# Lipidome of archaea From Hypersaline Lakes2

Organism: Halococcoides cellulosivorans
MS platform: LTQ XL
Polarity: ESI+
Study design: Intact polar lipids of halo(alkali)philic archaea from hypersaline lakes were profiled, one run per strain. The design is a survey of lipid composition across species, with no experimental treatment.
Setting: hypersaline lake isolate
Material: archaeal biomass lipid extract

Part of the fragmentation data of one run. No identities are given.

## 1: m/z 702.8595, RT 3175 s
Mass, intensity
694.235, 100
568.873, 41
693.471, 38
569.571, 37
683.616, 31
684.754, 21
686.274, 18
695.301, 17
221.196, 17
251.781, 16

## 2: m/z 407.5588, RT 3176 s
Mass, intensity
360.405, 100
361.364, 28
362.373, 4

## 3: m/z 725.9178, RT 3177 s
Mass, intensity
717.029, 100
590.946, 50
717.820, 48
591.618, 41
673.208, 37
377.999, 30
251.824, 28
716.176, 27
695.010, 23
695.970, 23

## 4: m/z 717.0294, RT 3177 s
Mass, intensity
590.944, 100
673.232, 36
355.921, 34
553.656, 32
694.334, 27
385.470, 24
552.629, 24
650.880, 19
400.030, 19
309.336, 19

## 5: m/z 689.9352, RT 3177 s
Mass, intensity
681.230, 100
569.155, 39
679.228, 25
637.190, 14
672.401, 11
386.006, 11
363.944, 9
221.224, 8
265.257, 8
341.698, 8

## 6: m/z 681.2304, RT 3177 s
Mass, intensity
568.942, 100
637.136, 70
309.231, 40
341.802, 38
658.936, 37
177.122, 37
546.928, 32
569.625, 30
670.767, 29
319.840, 29

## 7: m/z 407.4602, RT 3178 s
Mass, intensity
360.389, 100
361.401, 25
362.442, 3

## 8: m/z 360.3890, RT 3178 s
Mass, intensity
318.990, 100
203.048, 85
201.473, 30

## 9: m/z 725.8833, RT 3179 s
Mass, intensity
717.230, 100
590.898, 53
591.701, 37
716.271, 27
695.328, 23
221.281, 22
355.955, 21
251.749, 20
385.315, 19
341.350, 16

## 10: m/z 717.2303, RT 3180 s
Mass, intensity
591.045, 100
673.218, 59
355.915, 49
221.173, 36
695.867, 33
694.905, 28
177.226, 22
377.910, 21
355.082, 20
377.277, 19

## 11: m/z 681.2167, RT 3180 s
Mass, intensity
568.861, 100
659.044, 54
361.835, 35
251.759, 34
357.230, 33
547.159, 33
265.295, 31
273.863, 30
670.369, 22
313.220, 22

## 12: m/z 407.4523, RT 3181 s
Mass, intensity
360.379, 100
361.405, 22
362.436, 2

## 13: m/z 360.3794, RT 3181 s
Mass, intensity
327.272, 100
319.367, 70
301.135, 52
243.113, 51
343.323, 28

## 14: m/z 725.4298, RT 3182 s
Mass, intensity
591.140, 100
717.231, 94
716.207, 38
378.007, 30
673.753, 28
229.851, 27
592.138, 26
221.199, 25
341.327, 25
385.373, 24

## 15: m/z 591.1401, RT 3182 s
Mass, intensity
582.656, 100
547.185, 99
133.123, 46
229.794, 37
569.430, 36
243.301, 35
295.883, 35
432.368, 31
441.277, 30
309.246, 28

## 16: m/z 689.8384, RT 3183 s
Mass, intensity
681.297, 100
679.225, 61
568.945, 43
680.549, 36
672.359, 26
569.662, 22
363.949, 17
671.286, 17
221.226, 15
659.144, 13

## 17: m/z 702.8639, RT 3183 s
Mass, intensity
694.012, 100
569.207, 62
694.740, 41
683.531, 28
693.071, 22
685.485, 21
684.523, 20
650.298, 18
686.462, 17
221.147, 17

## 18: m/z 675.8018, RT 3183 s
Mass, intensity
666.955, 100
667.706, 58
569.118, 53
645.319, 21
570.105, 19
327.867, 18
622.989, 18
273.880, 18
295.722, 18
349.864, 18

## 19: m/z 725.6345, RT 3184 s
Mass, intensity
591.186, 100
716.940, 92
715.989, 53
717.647, 28
251.835, 25
385.264, 23
673.207, 23
177.221, 22
695.712, 19
221.176, 18

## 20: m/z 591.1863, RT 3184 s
Mass, intensity
582.566, 100
568.886, 55
251.845, 42
569.763, 33
177.166, 30
265.249, 28
273.805, 26
229.738, 25
494.045, 24
228.798, 22

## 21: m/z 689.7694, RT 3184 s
Mass, intensity
681.210, 100
679.814, 43
678.991, 41
672.324, 30
568.904, 26
569.641, 21
671.331, 18
363.990, 16
341.961, 14
637.172, 14

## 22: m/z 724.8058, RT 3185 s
Mass, intensity
591.117, 100
356.067, 34
695.312, 33
273.857, 25
673.207, 24
377.974, 22
716.150, 21
717.054, 18
229.802, 18
221.219, 17

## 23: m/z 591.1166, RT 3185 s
Mass, intensity
582.536, 100
251.751, 94
547.085, 62
207.764, 52
273.776, 37
287.322, 33
243.209, 27
493.943, 27
583.390, 26
282.031, 25

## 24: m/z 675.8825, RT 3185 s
Mass, intensity
666.999, 100
667.682, 54
568.901, 38
569.690, 31
371.991, 20
657.732, 19
349.840, 19
645.234, 19
623.149, 19
327.770, 16

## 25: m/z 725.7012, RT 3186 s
Mass, intensity
717.280, 100
716.321, 83
591.645, 64
590.953, 63
377.932, 29
673.279, 27
355.697, 24
221.118, 24
295.775, 23
341.344, 21

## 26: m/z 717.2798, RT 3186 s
Mass, intensity
590.917, 100
591.601, 38
672.811, 33
421.093, 21
265.226, 20
471.493, 19
383.698, 18
619.018, 17
221.165, 17
251.751, 17

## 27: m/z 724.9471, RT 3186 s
Mass, intensity
591.179, 100
717.115, 54
221.202, 31
355.733, 29
251.808, 27
715.975, 24
695.304, 23
177.138, 22
673.205, 22
378.044, 21

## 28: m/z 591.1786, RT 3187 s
Mass, intensity
582.647, 100
547.067, 74
569.010, 53
221.261, 46
251.819, 35
177.141, 32
326.900, 31
494.279, 27
133.107, 25
294.880, 24

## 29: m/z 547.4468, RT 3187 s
Mass, intensity
133.063, 100
177.097, 85
459.369, 71
503.518, 69
221.137, 50
265.093, 42
309.172, 42
353.264, 40
441.335, 27
529.275, 25

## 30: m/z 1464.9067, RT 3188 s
Mass, intensity
1404.799, 100
1461.924, 91
1312.762, 18
1408.728, 17
1406.093, 17
1365.392, 11
1314.495, 9
635.318, 8
1435.659, 8
1458.016, 8
